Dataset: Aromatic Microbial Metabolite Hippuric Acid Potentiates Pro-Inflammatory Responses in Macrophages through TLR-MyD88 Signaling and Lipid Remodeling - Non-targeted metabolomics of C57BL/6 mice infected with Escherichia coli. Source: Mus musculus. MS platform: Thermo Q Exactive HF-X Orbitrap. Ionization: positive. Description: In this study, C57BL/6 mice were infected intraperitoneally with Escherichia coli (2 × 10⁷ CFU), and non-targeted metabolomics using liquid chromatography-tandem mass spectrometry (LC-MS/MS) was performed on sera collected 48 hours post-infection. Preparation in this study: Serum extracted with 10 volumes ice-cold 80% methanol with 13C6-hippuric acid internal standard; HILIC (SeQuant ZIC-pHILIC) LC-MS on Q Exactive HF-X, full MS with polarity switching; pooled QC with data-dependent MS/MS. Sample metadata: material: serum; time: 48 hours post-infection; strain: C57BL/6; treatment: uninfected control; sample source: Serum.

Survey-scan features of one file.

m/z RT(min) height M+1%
120.449 8.57 2.4e5 -
245.081 8.59 2.0e6 -
488.179 8.59 1.0e6 -
199.201 8.59 8.4e5 -
616.178 8.59 5.6e5 -
248.096 8.59 5.2e5 -
98.060 8.59 4.9e5 -
187.108 8.59 4.4e5 -
305.140 8.59 4.1e5 -
132.066 8.61 5.1e6 -
132.077 8.61 3.6e6 -
191.103 8.61 3.4e6 -
127.022 8.61 2.1e6 -
120.068 8.61 1.8e6 -
78.067 8.61 1.2e6 -
60.081 8.61 1.1e6 -
120.077 8.61 5.8e5 -
120.070 8.61 5.0e5 -
120.071 8.61 4.7e5 -
120.074 8.61 4.1e5 -
124.079 8.61 3.1e5 -
215.103 8.61 2.6e5 -
169.123 8.61 2.5e5 -
206.103 8.61 2.5e5 -
186.149 8.61 2.4e5 -
63.091 8.62 5.2e6 -
167.049 8.62 4.1e6 5
121.063 8.62 1.0e6 -
258.134 8.62 6.1e5 -
79.021 8.62 4.9e5 -
75.064 8.62 4.0e5 -
331.154 8.62 3.0e5 -
376.052 8.64 1.5e6 -
108.012 8.64 1.3e6 -
127.019 8.64 1.0e6 -
258.143 8.64 1.0e6 -
336.088 8.64 7.0e5 -
126.010 8.64 6.5e5 -
188.103 8.64 4.8e5 -
688.588 8.64 3.5e5 84
122.097 8.64 2.6e5 -
446.160 8.66 3.2e6 13
184.074 8.66 2.7e6 -
626.081 8.66 2.2e6 23
501.067 8.66 1.9e6 -
259.108 8.66 1.8e6 -
280.093 8.66 7.4e5 -
445.164 8.66 7.3e5 -
393.078 8.66 7.2e5 -
284.107 8.66 7.1e5 -
126.034 8.66 6.1e5 -
98.984 8.66 5.5e5 -
64.777 8.66 4.6e5 -
361.088 8.66 4.5e5 -
86.097 8.66 4.0e5 -
252.037 8.66 2.5e5 -
64.527 8.68 5.0e6 -
64.527 8.68 3.8e6 -
174.088 8.68 2.8e6 -
126.025 8.68 2.0e6 -
362.084 8.68 1.7e6 -
125.000 8.68 1.2e6 -
109.029 8.68 9.5e5 -
233.114 8.68 8.6e5 -
126.026 8.68 6.2e5 -
503.062 8.68 4.8e5 -
126.014 8.68 4.3e5 -
64.778 8.68 3.2e5 -
81.034 8.68 3.1e5 -
253.041 8.68 3.0e5 -
404.012 8.68 2.9e5 -
145.050 8.70 2.4e6 -
102.128 8.70 6.2e5 -
247.140 8.70 5.6e5 -
239.106 8.70 3.3e5 -
259.321 8.70 2.8e5 -
256.909 8.70 2.6e5 -
88.112 8.70 2.5e5 -
309.130 8.72 6.1e6 11
86.060 8.72 5.7e6 6
114.055 8.72 1.4e6 -
387.036 8.72 5.4e5 -
219.134 8.72 4.5e5 -
125.071 8.72 3.6e5 -
315.088 8.74 4.0e5 -
127.033 8.76 1.0e6 -
314.071 8.76 6.9e5 -
206.049 8.76 6.3e5 -
215.070 8.79 3.0e6 -
57.524 8.79 5.5e5 -
57.523 8.79 5.4e5 -
57.045 8.81 4.2e5 -
458.168 8.83 3.4e6 19
131.637 8.83 2.7e6 -
343.165 8.83 1.6e6 -
148.004 8.83 1.5e6 -
457.172 8.83 8.5e5 -
87.079 8.85 1.4e6 -
345.079 8.85 6.8e5 -
256.176 8.85 6.6e5 -
131.082 8.85 6.1e5 -
391.102 8.87 4.0e6 -
132.519 8.87 3.2e6 -
383.116 8.87 2.6e6 -
307.027 8.87 1.6e6 -
374.092 8.87 1.4e6 -
115.050 8.87 1.3e6 -
219.027 8.87 1.2e6 -
281.030 8.87 1.0e6 -
72.055 8.87 9.1e5 -
244.079 8.89 1.2e6 -
72.056 8.89 1.1e6 -
390.106 8.89 1.1e6 -
87.056 8.89 4.8e5 -
102.092 8.89 3.8e5 -
57.045 8.89 3.5e5 -
130.050 8.90 3.0e6 -
234.077 8.90 2.6e6 -
298.076 8.90 1.1e6 -
64.016 8.90 9.4e5 -
238.092 8.90 4.8e5 -
385.004 8.92 9.9e5 -
212.089 8.92 7.0e5 -
172.117 8.92 6.6e5 -
188.005 8.92 3.8e5 -
191.103 8.94 3.9e6 -
92.017 8.94 4.6e5 -
329.006 8.94 3.4e5 -
190.050 8.94 3.3e5 -
130.159 8.96 3.2e6 -
217.130 8.96 3.0e6 -
156.991 8.96 4.6e5 -
155.107 8.96 4.3e5 -
300.202 8.96 3.9e5 -
213.099 8.98 6.0e6 -
219.098 8.98 4.4e6 -
141.114 8.98 3.1e6 -
189.124 8.98 2.8e6 -
288.075 8.98 1.6e6 -
240.143 8.98 5.2e5 -
115.087 9.00 4.1e5 -
338.342 9.00 3.9e5 -
146.082 9.00 3.8e5 -
133.086 9.00 3.5e5 -
327.009 9.00 3.4e5 -
310.057 9.00 2.5e5 -
88.076 9.02 4.6e6 -
712.832 9.02 2.7e6 62
304.249 9.02 5.1e5 -
131.163 9.02 4.8e5 -
136.105 9.02 4.1e5 -
101.060 9.02 3.0e5 -
147.091 9.04 3.0e6 -
130.061 9.04 1.1e6 -
73.065 9.04 5.7e5 -
143.107 9.04 4.3e5 -
536.166 9.04 3.9e5 -
130.047 9.05 3.5e6 -
147.085 9.05 2.4e6 -
170.062 9.05 8.7e5 -
191.041 9.05 6.2e5 -
150.084 9.07 1.0e6 -
147.097 9.07 8.3e5 -
229.130 9.07 5.3e5 -
85.052 9.07 4.2e5 -
130.047 9.09 5.6e6 -
130.059 9.09 1.1e6 -
56.050 9.09 9.2e5 -
349.066 9.09 8.9e5 -
225.054 9.09 7.6e5 -
128.071 9.09 6.4e5 -
79.021 9.09 5.6e5 -
125.071 9.09 5.4e5 -
359.168 9.09 4.5e5 -
146.560 9.11 1.1e6 -
147.597 9.11 1.0e6 -
190.071 9.11 8.8e5 -
112.040 9.11 8.3e5 -
315.115 9.11 6.5e5 -
107.061 9.11 6.3e5 -
371.047 9.11 4.5e5 -
129.620 9.11 3.9e5 -
80.050 9.13 1.8e6 -
308.091 9.13 8.7e5 -
185.033 9.13 8.6e5 -
82.065 9.13 8.4e5 -
269.115 9.13 7.5e5 -
195.088 9.13 6.6e5 -
59.037 9.13 5.6e5 -
130.483 9.13 4.6e5 -
340.154 9.13 3.7e5 -
358.165 9.15 2.7e6 -
315.128 9.15 1.5e6 -
151.048 9.15 6.0e5 -
225.124 9.15 6.0e5 -
108.045 9.15 4.0e5 -
662.809 9.17 9.3e5 -
130.055 9.17 8.8e5 -
130.045 9.17 7.1e5 -
149.118 9.17 5.3e5 -
130.033 9.17 4.3e5 -
126.055 9.19 1.4e6 -
112.087 9.19 7.2e5 -
163.076 9.19 3.9e5 -
190.119 9.20 5.3e6 -
173.092 9.20 1.2e6 -
85.042 9.20 9.3e5 -
130.063 9.20 9.2e5 -
136.064 9.20 8.3e5 -
241.155 9.20 8.1e5 -
127.087 9.20 6.3e5 -
174.088 9.20 4.3e5 -
90.055 9.22 5.0e6 -
89.055 9.22 9.2e5 -
153.077 9.22 8.7e5 -
102.128 9.22 5.8e5 -
258.110 9.22 3.7e5 -
107.066 9.22 2.7e5 -
88.076 9.24 4.4e6 -
59.061 9.24 4.2e6 -
149.058 9.24 4.1e6 -
175.072 9.24 2.7e6 9
132.066 9.24 4.7e5 -
117.091 9.24 3.9e5 -
158.154 9.26 3.6e6 11
225.132 9.26 3.8e5 -
86.060 9.28 1.9e6 -
249.108 9.28 1.1e6 -
87.044 9.28 9.8e5 -
177.025 9.28 3.7e5 -
180.102 9.28 3.6e5 -
449.964 9.28 3.1e5 -
266.124 9.28 3.0e5 -
300.202 9.28 2.7e5 -
150.065 9.28 2.5e5 -
599.615 9.30 3.0e6 96
162.076 9.30 2.8e6 -
87.056 9.30 2.7e6 -
61.040 9.30 1.8e6 -
177.124 9.30 8.1e5 -
171.017 9.30 4.9e5 -
163.072 9.30 4.0e5 -
198.098 9.30 3.0e5 -
146.082 9.30 2.9e5 -
321.034 9.30 2.9e5 -
134.064 9.32 3.1e6 11
116.035 9.32 2.0e6 -
222.080 9.32 1.2e6 -
212.101 9.32 5.8e5 -
112.087 9.32 5.7e5 -
265.115 9.32 5.4e5 -
245.114 9.32 3.4e5 -
344.149 9.32 2.8e5 -
152.100 9.32 2.7e5 -
135.102 9.34 5.5e6 -
144.066 9.34 3.1e6 -
134.058 9.34 4.7e5 -
88.076 9.35 4.6e6 -
101.060 9.35 5.0e5 -
148.080 9.37 5.6e6 -
100.076 9.37 7.5e5 -
133.064 9.37 4.5e5 -
95.086 9.37 2.8e5 -
144.066 9.39 4.1e6 6
239.139 9.39 3.8e6 13
176.056 9.39 2.8e6 6
95.061 9.39 5.2e5 -
565.933 9.39 5.2e5 86
158.045 9.39 5.0e5 -
256.166 9.39 3.2e5 -
298.053 9.39 3.1e5 -
184.059 9.39 2.8e5 -
238.046 9.39 2.8e5 -
216.064 9.41 1.9e6 8
185.185 9.41 1.7e6 7
212.101 9.41 9.0e5 -
98.060 9.41 6.6e5 -
59.061 9.43 4.3e6 -
315.159 9.43 4.0e5 -
152.049 9.43 2.5e5 -
210.080 9.43 2.4e5 -
285.120 9.45 3.9e6 11
60.045 9.45 3.2e6 -
156.077 9.45 2.4e6 6
204.135 9.45 1.1e6 -
110.072 9.45 1.0e6 -
215.095 9.45 4.0e5 -
193.134 9.45 4.0e5 -
239.106 9.45 2.8e5 -
186.149 9.45 2.5e5 -
212.085 9.45 2.4e5 -
210.088 9.45 2.3e5 -
88.040 9.47 3.1e6 4
195.123 9.47 2.1e6 -
262.051 9.47 1.0e6 -
213.095 9.47 6.8e5 -
117.066 9.47 5.0e5 -
175.108 9.47 3.1e5 -
123.117 9.47 2.5e5 -
317.138 9.47 2.5e5 -
168.069 9.47 2.4e5 -
63.048 9.47 2.2e5 -
83.061 9.49 2.2e6 -
79.043 9.49 1.6e6 -
178.071 9.49 1.4e6 -
168.044 9.49 4.7e5 -
184.028 9.49 4.4e5 -
255.134 9.49 3.0e5 -
107.047 9.49 2.9e5 -
288.001 9.49 2.6e5 -
134.045 9.51 4.0e6 -
384.116 9.51 8.8e5 15
150.076 9.51 7.1e5 -
70.065 9.51 3.6e5 -
188.056 9.51 3.4e5 -
109.054 9.51 2.8e5 -
113.071 9.52 4.1e6 -
547.582 9.52 2.0e6 95
212.070 9.52 3.0e5 -
92.047 9.52 2.9e5 -
119.058 9.54 7.4e5 -
278.064 9.54 2.8e5 -
173.137 9.54 2.8e5 -
138.059 9.56 8.2e5 -
195.003 9.56 5.8e5 -
329.149 9.56 5.5e5 -
164.092 9.56 5.4e5 -
333.141 9.56 3.2e5 -
101.035 9.56 2.3e5 -
272.136 9.56 2.3e5 -
134.045 9.58 6.0e6 6
173.021 9.58 3.5e6 -
98.984 9.58 1.8e6 -
135.042 9.58 5.4e5 -
118.064 9.58 4.9e5 -
176.093 9.58 4.1e5 -
231.098 9.58 4.0e5 -
313.176 9.58 2.8e5 -
124.040 9.58 2.4e5 -
59.061 9.60 5.5e6 -
176.098 9.60 2.5e6 -
139.056 9.60 2.2e6 -
176.121 9.60 9.5e5 -
106.086 9.60 6.2e5 -
293.157 9.60 3.6e5 -
140.011 9.60 3.1e5 -
642.326 9.60 2.6e5 -
159.072 9.62 1.2e6 -
230.991 9.62 3.5e5 -
228.196 9.62 3.2e5 -
176.785 9.62 2.9e5 -
360.150 9.62 2.8e5 -
113.060 9.62 2.7e5 -
175.426 9.62 2.7e5 -
351.199 9.64 6.0e6 14
133.097 9.64 1.8e6 -
212.102 9.64 9.2e5 -
141.066 9.64 7.7e5 -
130.098 9.64 5.7e5 -
158.093 9.64 5.3e5 -
246.145 9.64 5.0e5 -
96.045 9.64 3.1e5 -
97.076 9.64 3.0e5 -
111.044 9.64 2.7e5 -
192.139 9.64 2.2e5 -
177.100 9.66 4.4e6 6
114.055 9.66 3.4e6 7
115.087 9.66 2.3e6 10
195.123 9.66 2.0e6 -
70.065 9.66 1.8e6 -
298.101 9.66 1.3e6 15
387.191 9.66 9.5e5 -
200.103 9.66 6.5e5 -
373.181 9.66 5.5e5 -
142.050 9.66 4.9e5 -
220.067 9.66 3.7e5 -
445.121 9.66 3.1e5 -
171.150 9.66 2.9e5 -
314.075 9.66 2.5e5 -
59.061 9.67 4.9e6 -
214.059 9.67 7.5e5 -
176.083 9.67 6.5e5 -
212.091 9.67 5.2e5 -
332.157 9.67 4.2e5 -
254.081 9.67 4.0e5 -
365.060 9.67 2.5e5 -
305.146 9.69 1.6e6 16
176.085 9.69 7.7e5 -
90.092 9.69 6.4e5 -
332.193 9.69 4.5e5 -
159.061 9.69 4.2e5 -
127.112 9.69 2.9e5 -
159.094 9.69 2.9e5 -
88.076 9.71 4.6e6 -
151.097 9.71 2.5e6 -
419.316 9.71 5.9e5 -
191.111 9.71 2.8e5 -
259.141 9.71 2.5e5 -
114.092 9.73 6.0e6 -
172.134 9.73 2.2e6 -
